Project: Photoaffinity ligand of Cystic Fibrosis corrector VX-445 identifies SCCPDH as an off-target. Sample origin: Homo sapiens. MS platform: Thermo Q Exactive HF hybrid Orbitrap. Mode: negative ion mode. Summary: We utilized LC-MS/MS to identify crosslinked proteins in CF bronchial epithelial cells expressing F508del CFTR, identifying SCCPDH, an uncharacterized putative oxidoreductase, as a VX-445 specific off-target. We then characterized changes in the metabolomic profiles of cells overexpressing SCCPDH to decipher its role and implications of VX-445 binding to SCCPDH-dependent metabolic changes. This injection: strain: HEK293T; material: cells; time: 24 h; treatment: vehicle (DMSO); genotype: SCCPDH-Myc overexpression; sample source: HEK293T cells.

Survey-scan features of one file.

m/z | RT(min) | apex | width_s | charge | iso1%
864.571 | 2.76 | 7.1e4 | 12 | - | -
497.024 | 2.76 | 3.7e4 | 7 | - | -
204.989 | 2.76 | 2.7e4 | 16 | - | -
88.040 | 2.76 | 2.3e5 | 2 | - | -
176.817 | 2.76 | 5.9e4 | 11 | - | -
274.996 | 2.76 | 2.9e4 | 10 | - | -
587.016 | 2.76 | 2.3e4 | 3 | - | -
106.041 | 2.77 | 2.4e5 | 2 | - | -
387.026 | 2.77 | 4.4e4 | 24 | - | -
863.568 | 2.77 | 1.4e5 | 12 | - | -
835.537 | 2.77 | 1.3e5 | 13 | - | -
242.064 | 2.77 | 3.9e4 | 5 | - | -
403.001 | 2.77 | 2.5e4 | 16 | - | -
447.009 | 2.77 | 2.4e4 | 19 | - | -
142.992 | 2.78 | 3.2e4 | 6 | - | -
232.932 | 2.78 | 2.4e4 | 21 | - | -
435.028 | 2.78 | 2.3e4 | 12 | - | -
317.007 | 2.79 | 3.7e4 | 7 | - | -
267.010 | 2.79 | 3.2e4 | 20 | - | -
807.505 | 2.79 | 2.8e4 | 10 | - | -
190.993 | 2.79 | 2.5e4 | 5 | - | -
180.812 | 2.79 | 3.0e4 | 9 | - | -
849.552 | 2.79 | 2.7e4 | 8 | - | -
189.040 | 2.79 | 2.7e4 | 4 | - | -
187.048 | 2.81 | 2.5e4 | 2 | - | -
187.941 | 2.81 | 4.6e4 | 45 | - | -
466.997 | 2.82 | 2.4e4 | 15 | - | -
551.033 | 2.82 | 2.7e4 | 6 | - | -
569.024 | 2.82 | 2.5e4 | 18 | - | -
316.986 | 2.82 | 2.4e4 | 12 | - | -
281.005 | 2.82 | 2.3e4 | 8 | - | -
140.985 | 2.83 | 3.9e4 | 10 | - | -
493.012 | 2.83 | 2.8e4 | 7 | - | -
188.061 | 2.83 | 1.9e5 | 10 | - | -
191.073 | 2.83 | 2.8e4 | 9 | - | -
374.990 | 2.83 | 2.3e4 | 19 | - | -
91.029 | 2.84 | 1.1e5 | 9 | - | -
369.035 | 2.84 | 2.3e4 | 16 | - | -
83.025 | 2.86 | 2.4e4 | 7 | - | -
136.862 | 2.86 | 3.9e4 | 4 | - | -
186.922 | 2.86 | 2.6e4 | 9 | - | -
134.046 | 2.86 | 1.7e5 | 4 | - | -
206.988 | 2.86 | 2.7e4 | 27 | - | -
413.025 | 2.88 | 2.7e4 | 10 | - | -
162.838 | 2.88 | 1.7e5 | 5 | - | -
134.046 | 2.88 | 1.6e5 | 1 | - | -
132.867 | 2.89 | 1.6e5 | 13 | - | -
218.988 | 2.90 | 3.5e4 | 94 | - | -
160.841 | 2.90 | 2.0e5 | 19 | - | -
134.046 | 2.90 | 1.9e5 | 11 | - | -
141.867 | 2.90 | 2.4e4 | 19 | - | -
187.860 | 2.91 | 6.2e4 | 17 | - | -
189.857 | 2.91 | 4.1e4 | 17 | - | -
162.838 | 2.91 | 1.9e5 | 3 | - | -
106.040 | 2.91 | 9.9e4 | 1 | - | -
313.052 | 2.91 | 3.8e4 | 23 | - | -
178.920 | 2.92 | 6.9e4 | 25 | - | -
164.835 | 2.92 | 6.3e4 | 18 | - | -
526.166 | 2.94 | 2.7e4 | 9 | - | -
301.048 | 2.97 | 2.9e4 | 5 | - | -
155.045 | 2.97 | 4.6e4 | 6 | - | -
189.033 | 2.97 | 1.5e5 | 3 | 1 | 8
106.040 | 2.98 | 9.2e4 | 1 | - | -
115.020 | 2.98 | 1.0e5 | 8 | - | -
162.022 | 2.98 | 6.8e4 | 6 | - | -
135.030 | 3.00 | 1.7e5 | 3 | - | -
265.083 | 3.01 | 1.2e5 | 5 | 1 | 14
132.867 | 3.04 | 1.6e5 | 4 | - | -
160.061 | 3.04 | 1.4e5 | 6 | 1 | 10
106.040 | 3.04 | 1.5e5 | 1 | - | -
135.030 | 3.06 | 1.9e5 | 8 | 1 | 6
174.001 | 3.06 | 4.2e4 | 25 | - | -
106.040 | 3.09 | 8.8e4 | 1 | - | -
146.982 | 3.09 | 4.1e4 | 24 | - | -
192.033 | 3.09 | 3.0e4 | 6 | - | -
106.040 | 3.11 | 1.7e5 | 1 | - | -
306.058 | 3.13 | 9.8e4 | 13 | - | -
357.055 | 3.14 | 5.1e4 | 13 | - | -
281.036 | 3.14 | 6.7e4 | 13 | - | -
134.046 | 3.16 | 2.3e5 | 6 | - | -
243.062 | 3.18 | 2.2e5 | 13 | - | -
162.041 | 3.19 | 4.1e4 | 12 | - | -
279.039 | 3.20 | 1.9e5 | 13 | - | -
289.068 | 3.20 | 5.7e4 | 13 | 1 | 15
106.041 | 3.20 | 5.5e4 | 2 | - | -
134.046 | 3.23 | 2.5e5 | 13 | - | -
187.041 | 3.25 | 2.6e5 | 8 | - | -
106.041 | 3.26 | 9.8e4 | 1 | - | -
313.098 | 3.26 | 6.3e4 | 14 | - | -
266.090 | 3.26 | 3.1e4 | 14 | - | -
302.066 | 3.27 | 2.0e5 | 16 | - | -
304.063 | 3.27 | 6.8e4 | 15 | - | -
175.024 | 3.28 | 2.6e4 | 5 | - | -
112.051 | 3.29 | 3.1e4 | 14 | - | -
331.078 | 3.29 | 7.3e4 | 6 | 1 | 14
303.070 | 3.29 | 2.4e4 | 15 | - | -
106.041 | 3.29 | 5.9e4 | 2 | - | -
380.082 | 3.31 | 3.4e4 | 14 | - | -
88.012 | 3.32 | 3.8e4 | 12 | - | -
144.967 | 3.32 | 2.5e4 | 12 | - | -
354.106 | 3.32 | 1.6e5 | 8 | 1 | 15
199.022 | 3.32 | 1.5e5 | 14 | 1 | 10
201.088 | 3.33 | 4.0e4 | 5 | - | -
329.085 | 3.33 | 6.2e4 | 15 | - | -
230.960 | 3.34 | 2.6e4 | 13 | - | -
197.006 | 3.34 | 9.4e4 | 9 | - | -
154.996 | 3.34 | 3.5e4 | 14 | - | -
106.040 | 3.35 | 8.8e4 | 1 | - | -
200.986 | 3.38 | 3.1e4 | 5 | - | -
261.088 | 3.41 | 2.1e5 | 8 | 1 | 12
171.946 | 3.42 | 3.6e4 | 55 | - | -
151.025 | 3.43 | 2.1e5 | 12 | - | -
171.986 | 3.43 | 2.5e4 | 13 | - | -
106.040 | 3.43 | 3.4e4 | 2 | - | -
146.965 | 3.44 | 2.6e4 | 2 | - | -
106.041 | 3.49 | 1.9e5 | 1 | - | -
75.009 | 3.52 | 5.3e4 | 38 | - | -
114.030 | 3.56 | 2.8e4 | 12 | - | -
106.040 | 3.56 | 8.1e4 | 1 | - | -
163.061 | 3.56 | 2.4e4 | 4 | - | -
106.041 | 3.58 | 7.5e4 | 1 | - | -
173.045 | 3.66 | 7.6e4 | 7 | - | -
106.041 | 3.69 | 5.9e4 | 1 | - | -
119.034 | 3.71 | 2.3e4 | 5 | - | -
106.040 | 3.74 | 4.7e4 | 1 | - | -
307.112 | 3.77 | 7.1e4 | 10 | 1 | 21
116.034 | 3.83 | 2.8e4 | 7 | - | -
106.040 | 3.85 | 8.7e4 | 1 | - | -
224.999 | 3.85 | 4.3e4 | 28 | - | -
194.103 | 3.86 | 9.7e4 | 10 | - | -
157.011 | 3.87 | 1.5e5 | 34 | - | -
174.001 | 3.88 | 1.1e5 | 14 | - | -
347.121 | 3.88 | 6.1e4 | 10 | - | -
257.089 | 3.88 | 5.2e4 | 9 | - | -
180.973 | 3.88 | 2.8e4 | 11 | - | -
115.020 | 3.88 | 3.2e4 | 16 | - | -
102.957 | 3.88 | 2.3e4 | 19 | - | -
106.040 | 3.89 | 6.5e4 | 1 | - | -
125.046 | 3.89 | 2.4e4 | 8 | - | -
94.981 | 3.90 | 8.3e4 | 9 | - | -
146.923 | 3.90 | 3.2e4 | 37 | - | -
132.990 | 3.90 | 2.8e4 | 16 | - | -
146.965 | 3.90 | 4.7e4 | 10 | - | -
212.998 | 3.90 | 2.3e4 | 4 | - | -
293.066 | 3.90 | 2.3e4 | 8 | - | -
419.032 | 3.91 | 2.7e4 | 19 | - | -
363.009 | 3.91 | 2.3e4 | 14 | - | -
175.024 | 3.92 | 2.9e4 | 6 | - | -
134.864 | 3.92 | 1.6e5 | 42 | - | -
98.907 | 3.92 | 2.8e4 | 15 | - | -
335.013 | 3.92 | 2.8e4 | 16 | - | -
208.072 | 3.93 | 7.2e4 | 16 | - | -
152.996 | 3.93 | 5.6e4 | 20 | - | -
164.835 | 3.93 | 2.4e4 | 6 | - | -
215.023 | 3.93 | 8.8e4 | 11 | - | -
146.987 | 3.93 | 4.9e4 | 21 | - | -
142.992 | 3.93 | 2.9e4 | 18 | - | -
190.928 | 3.94 | 1.1e5 | 22 | - | -
192.928 | 3.94 | 4.0e4 | 23 | - | -
235.000 | 3.94 | 2.4e4 | 18 | - | -
223.020 | 3.95 | 3.6e4 | 16 | - | -
146.938 | 3.95 | 7.0e4 | 19 | - | -
367.019 | 3.95 | 2.5e4 | 20 | - | -
135.006 | 3.95 | 2.4e4 | 17 | - | -
273.017 | 3.96 | 6.0e4 | 18 | - | -
301.012 | 3.96 | 3.7e4 | 20 | - | -
219.068 | 3.96 | 7.6e4 | 9 | - | -
337.029 | 3.96 | 4.1e4 | 18 | - | -
214.993 | 3.96 | 2.9e4 | 20 | - | -
127.000 | 3.97 | 4.2e4 | 15 | - | -
134.865 | 3.97 | 9.4e4 | 22 | - | -
144.991 | 3.97 | 8.3e4 | 17 | - | -
176.998 | 3.97 | 5.7e4 | 17 | - | -
128.996 | 3.97 | 3.5e4 | 11 | - | -
369.035 | 3.97 | 2.7e4 | 17 | - | -
144.030 | 3.97 | 2.5e4 | 6 | - | -
139.984 | 3.98 | 1.9e5 | 12 | - | -
305.023 | 3.98 | 4.4e4 | 17 | - | -
171.007 | 3.98 | 2.3e4 | 22 | - | -
255.026 | 3.98 | 3.0e4 | 15 | - | -
94.995 | 3.99 | 8.9e4 | 18 | - | -
188.092 | 3.99 | 3.6e4 | 8 | - | -
326.988 | 3.99 | 2.6e4 | 15 | - | -
141.016 | 3.99 | 2.4e4 | 11 | - | -
145.007 | 3.99 | 2.3e4 | 16 | - | -
92.996 | 3.99 | 1.4e5 | 18 | - | -
116.995 | 3.99 | 3.6e4 | 21 | - | -
134.046 | 4.00 | 1.5e5 | 18 | - | -
167.055 | 4.00 | 1.4e5 | 10 | - | -
170.987 | 4.00 | 6.2e4 | 23 | - | -
144.041 | 4.00 | 5.7e4 | 16 | - | -
145.050 | 4.00 | 4.7e4 | 13 | - | -
235.926 | 4.00 | 5.5e4 | 53 | - | -
258.060 | 4.00 | 3.6e4 | 5 | - | -
415.021 | 4.00 | 3.4e4 | 17 | - | -
214.152 | 4.00 | 2.8e4 | 14 | - | -
262.130 | 4.01 | 5.0e4 | 6 | - | -
333.018 | 4.01 | 3.4e4 | 20 | - | -
447.027 | 4.01 | 3.0e4 | 19 | - | -
212.998 | 4.01 | 2.7e4 | 6 | - | -
144.102 | 4.01 | 6.2e4 | 7 | - | -
223.000 | 4.01 | 3.2e4 | 58 | - | -
330.117 | 4.01 | 2.9e4 | 8 | - | -
451.039 | 4.01 | 2.6e4 | 16 | - | -
136.861 | 4.01 | 2.4e4 | 13 | - | -
231.931 | 4.02 | 1.7e5 | 20 | - | -
128.996 | 4.02 | 3.8e4 | 9 | - | -
231.023 | 4.02 | 3.3e4 | 5 | - | -
185.003 | 4.02 | 2.5e4 | 15 | - | -
271.001 | 4.02 | 2.5e4 | 18 | - | -
136.862 | 4.02 | 8.0e4 | 19 | - | -
107.025 | 4.02 | 5.3e4 | 18 | - | -
214.033 | 4.02 | 5.1e4 | 5 | - | -
191.013 | 4.02 | 3.3e4 | 15 | - | -
211.082 | 4.02 | 2.9e4 | 9 | - | -
187.047 | 4.02 | 2.7e4 | 15 | - | -
109.040 | 4.02 | 2.4e4 | 38 | - | -
501.036 | 4.02 | 2.4e4 | 19 | - | -
73.029 | 4.03 | 4.2e4 | 7 | - | -
254.990 | 4.03 | 2.8e4 | 19 | - | -
213.148 | 4.03 | 1.9e5 | 14 | - | -
241.010 | 4.03 | 7.7e4 | 18 | - | -
102.056 | 4.03 | 3.5e4 | 5 | - | -
159.007 | 4.04 | 3.5e4 | 15 | - | -
269.006 | 4.04 | 2.7e4 | 18 | - | -
209.004 | 4.05 | 6.0e4 | 18 | - | -
236.999 | 4.05 | 2.7e4 | 19 | - | -
365.024 | 4.05 | 2.7e4 | 21 | - | -
106.041 | 4.06 | 4.2e4 | 1 | - | -
140.985 | 4.06 | 2.4e4 | 20 | - | -
84.009 | 4.06 | 2.3e4 | 20 | - | -
146.965 | 4.10 | 5.1e4 | 6 | - | -
165.076 | 4.12 | 3.4e4 | 6 | - | -
407.037 | 4.14 | 4.7e4 | 9 | - | -
106.040 | 4.14 | 7.8e4 | 1 | - | -
383.075 | 4.15 | 3.6e4 | 8 | - | -
361.094 | 4.16 | 4.2e4 | 8 | - | -
416.992 | 4.16 | 2.8e4 | 8 | - | -
566.117 | 4.18 | 3.4e4 | 7 | - | -
837.184 | 4.18 | 3.1e4 | 6 | - | -
339.049 | 4.19 | 1.8e5 | 9 | 1 | 14
189.040 | 4.19 | 8.2e4 | 6 | - | -
633.101 | 4.19 | 4.6e4 | 7 | - | -
385.055 | 4.19 | 3.7e4 | 7 | - | -
542.134 | 4.19 | 2.9e4 | 6 | - | -
565.113 | 4.20 | 1.7e5 | 7 | - | -
334.058 | 4.21 | 1.0e5 | 7 | 1 | 25
539.143 | 4.21 | 4.3e4 | 7 | - | -
815.202 | 4.21 | 3.6e4 | 5 | - | -
432.131 | 4.24 | 5.1e4 | 3 | - | -
160.061 | 4.24 | 2.2e5 | 6 | - | -
187.860 | 4.25 | 4.4e4 | 2 | - | -
189.858 | 4.25 | 2.7e4 | 2 | - | -
329.020 | 4.26 | 6.7e4 | 4 | - | -
623.072 | 4.26 | 3.1e4 | 3 | - | -
431.903 | 4.26 | 2.9e4 | 1 | - | -
433.900 | 4.26 | 2.5e4 | 1 | - | -
315.833 | 4.26 | 4.9e4 | 2 | - | -
317.830 | 4.26 | 3.5e4 | 2 | - | -
601.090 | 4.27 | 4.3e4 | 4 | 1 | 35
197.802 | 4.27 | 3.5e4 | 1 | - | -
331.017 | 4.27 | 2.4e4 | 4 | - | -
261.088 | 4.27 | 2.4e4 | 8 | - | -
195.805 | 4.27 | 4.7e4 | 2 | - | -
123.877 | 4.28 | 2.8e4 | 3 | - | -
579.108 | 4.29 | 2.3e5 | 4 | - | -
581.105 | 4.29 | 7.0e4 | 4 | - | -
197.803 | 4.29 | 6.4e4 | 3 | - | -
217.865 | 4.29 | 3.6e4 | 3 | - | -
401.068 | 4.29 | 2.4e4 | 3 | - | -
179.840 | 4.29 | 1.6e5 | 2 | - | -
168.077 | 4.29 | 4.3e4 | 3 | - | -
163.846 | 4.29 | 4.2e4 | 5 | - | -
369.038 | 4.29 | 2.4e4 | 5 | - | -
366.994 | 4.29 | 2.3e4 | 3 | - | -
181.837 | 4.30 | 1.7e5 | 2 | - | -
209.833 | 4.30 | 1.6e5 | 3 | - | -
213.889 | 4.30 | 9.9e4 | 3 | - | -
106.040 | 4.30 | 6.5e4 | 2 | - | -
183.834 | 4.30 | 5.9e4 | 2 | - | -
364.997 | 4.30 | 3.3e4 | 3 | - | -
149.045 | 4.30 | 3.0e4 | 10 | - | -
127.869 | 4.30 | 2.1e5 | 3 | - | -
118.000 | 4.30 | 6.8e4 | 3 | - | -
580.111 | 4.30 | 6.2e4 | 4 | - | -
161.849 | 4.30 | 6.1e4 | 3 | - | -
215.886 | 4.30 | 4.8e4 | 3 | - | -
203.844 | 4.30 | 3.6e4 | 2 | - | -
575.120 | 4.30 | 3.5e4 | 4 | - | -
129.866 | 4.30 | 3.2e4 | 4 | - | -
102.019 | 4.30 | 2.6e4 | 6 | - | -
159.844 | 4.31 | 1.4e5 | 2 | - | -
306.041 | 4.31 | 8.1e4 | 4 | - | -
215.868 | 4.31 | 6.0e4 | 3 | - | -
270.065 | 4.31 | 2.1e5 | 11 | 1 | 19
116.003 | 4.31 | 9.2e4 | 5 | - | -
197.802 | 4.31 | 9.0e4 | 5 | - | -
197.814 | 4.31 | 3.8e4 | 3 | - | -
199.035 | 4.31 | 3.7e4 | 4 | - | -
146.045 | 4.31 | 2.5e5 | 1 | - | -
280.070 | 4.31 | 2.9e4 | 2 | - | -
303.050 | 4.32 | 1.3e5 | 4 | - | -
197.812 | 4.32 | 8.3e4 | 3 | - | -
177.912 | 4.32 | 3.9e4 | 17 | - | -
305.047 | 4.32 | 3.7e4 | 3 | - | -
197.038 | 4.32 | 3.3e4 | 4 | - | -
221.903 | 4.32 | 1.1e5 | 17 | - | -
197.813 | 4.32 | 1.0e5 | 6 | - | -
123.901 | 4.32 | 2.5e4 | 13 | - | -
139.019 | 4.33 | 1.5e5 | 12 | - | -
150.886 | 4.33 | 3.3e4 | 4 | - | -
102.957 | 4.33 | 2.4e4 | 3 | - | -
197.800 | 4.33 | 4.0e4 | 4 | - | -
413.025 | 4.33 | 3.2e4 | 2 | - | -
297.065 | 4.33 | 3.2e4 | 2 | - | -
201.040 | 4.33 | 3.1e4 | 4 | - | -
417.000 | 4.33 | 2.6e4 | 4 | - | -
197.858 | 4.33 | 2.4e4 | 6 | - | -
335.796 | 4.34 | 4.5e4 | 11 | - | -
331.022 | 4.34 | 3.0e4 | 16 | - | -
136.862 | 4.34 | 1.0e5 | 3 | - | -
170.833 | 4.34 | 7.2e4 | 12 | - | -
387.079 | 4.34 | 6.3e4 | 7 | - | -
195.805 | 4.34 | 6.1e4 | 5 | - | -
352.105 | 4.34 | 3.2e4 | 5 | - | -
257.825 | 4.34 | 2.8e4 | 4 | - | -
96.970 | 4.34 | 2.5e5 | 3 | - | -
256.822 | 4.34 | 2.1e5 | 14 | 1 | 14
134.865 | 4.34 | 1.2e5 | 13 | - | -
252.994 | 4.34 | 5.1e4 | 3 | - | -
299.016 | 4.34 | 4.1e4 | 7 | - | -
249.019 | 4.34 | 2.3e4 | 16 | - | -
132.946 | 4.35 | 9.8e4 | 6 | - | -
169.833 | 4.35 | 4.1e4 | 4 | - | -
167.836 | 4.35 | 3.4e4 | 2 | - | -
152.883 | 4.35 | 3.1e4 | 5 | - | -
223.000 | 4.35 | 2.5e4 | 4 | - | -
172.831 | 4.35 | 2.4e4 | 12 | - | -
229.134 | 4.35 | 9.6e4 | 6 | - | -
220.987 | 4.35 | 4.1e4 | 6 | - | -
194.988 | 4.35 | 3.0e4 | 4 | - | -
257.005 | 4.35 | 2.7e4 | 3 | - | -
433.011 | 4.35 | 2.5e4 | 2 | - | -
191.069 | 4.35 | 2.4e4 | 6 | - | -
333.800 | 4.36 | 3.2e4 | 10 | - | -
185.006 | 4.36 | 2.9e4 | 5 | - | -
469.029 | 4.36 | 2.8e4 | 7 | - | -
178.858 | 4.36 | 2.4e4 | 1 | - | -
351.102 | 4.36 | 1.7e5 | 6 | - | -
102.056 | 4.36 | 6.6e4 | 3 | - | -
285.000 | 4.36 | 5.6e4 | 13 | - | -
210.930 | 4.36 | 5.3e4 | 3 | - | -
226.048 | 4.36 | 3.9e4 | 5 | - | -
254.990 | 4.36 | 3.4e4 | 2 | - | -
177.859 | 4.36 | 2.8e4 | 8 | - | -
188.981 | 4.36 | 2.6e4 | 14 | - | -
110.024 | 4.36 | 2.3e4 | 4 | - | -
134.864 | 4.37 | 1.9e5 | 13 | - | -
235.003 | 4.37 | 5.0e4 | 13 | - | -
367.003 | 4.37 | 4.5e4 | 6 | - | -
136.861 | 4.37 | 3.4e4 | 7 | - | -
431.016 | 4.37 | 3.0e4 | 15 | - | -
281.025 | 4.37 | 2.5e4 | 7 | - | -
136.862 | 4.37 | 8.9e4 | 11 | - | -
317.007 | 4.37 | 5.7e4 | 10 | - | -
197.803 | 4.37 | 4.6e4 | 2 | - | -
168.836 | 4.37 | 4.4e4 | 11 | - | -
162.834 | 4.37 | 3.9e4 | 4 | - | -
174.953 | 4.37 | 3.5e4 | 3 | - | -
389.076 | 4.37 | 2.8e4 | 4 | - | -
288.908 | 4.37 | 2.5e4 | 7 | - | -
150.041 | 4.38 | 5.8e4 | 7 | - | -
267.010 | 4.38 | 5.4e4 | 12 | - | -
202.997 | 4.38 | 3.3e4 | 4 | - | -
405.017 | 4.38 | 3.3e4 | 6 | - | -
236.929 | 4.38 | 3.2e4 | 2 | - | -
128.035 | 4.38 | 3.2e4 | 7 | - | -
304.987 | 4.38 | 2.8e4 | 6 | - | -
162.998 | 4.38 | 2.5e4 | 2 | - | -
153.000 | 4.38 | 2.4e4 | 4 | - | -
515.015 | 4.38 | 2.4e4 | 5 | - | -
115.920 | 4.38 | 2.9e4 | 7 | - | -
220.853 | 4.38 | 2.6e4 | 11 | - | -
401.005 | 4.38 | 2.4e4 | 8 | - | -
217.013 | 4.38 | 2.3e4 | 1 | - | -
187.072 | 4.39 | 6.9e4 | 6 | - | -
135.894 | 4.39 | 5.1e4 | 11 | - | -
179.841 | 4.39 | 3.2e4 | 4 | - | -
297.823 | 4.39 | 2.9e4 | 5 | - | -
162.844 | 4.39 | 2.6e4 | 3 | - | -
195.805 | 4.39 | 3.6e4 | 2 | - | -
259.823 | 4.39 | 2.5e4 | 1 | - | -
286.912 | 4.40 | 3.7e4 | 5 | - | -
167.836 | 4.40 | 2.9e4 | 4 | - | -
208.934 | 4.40 | 1.9e5 | 9 | - | -
349.013 | 4.41 | 4.2e4 | 11 | - | -
136.891 | 4.41 | 1.3e5 | 12 | - | -
524.300 | 4.41 | 8.9e4 | 9 | - | -
174.946 | 4.41 | 6.1e4 | 9 | - | -
194.905 | 4.41 | 3.1e4 | 8 | - | -
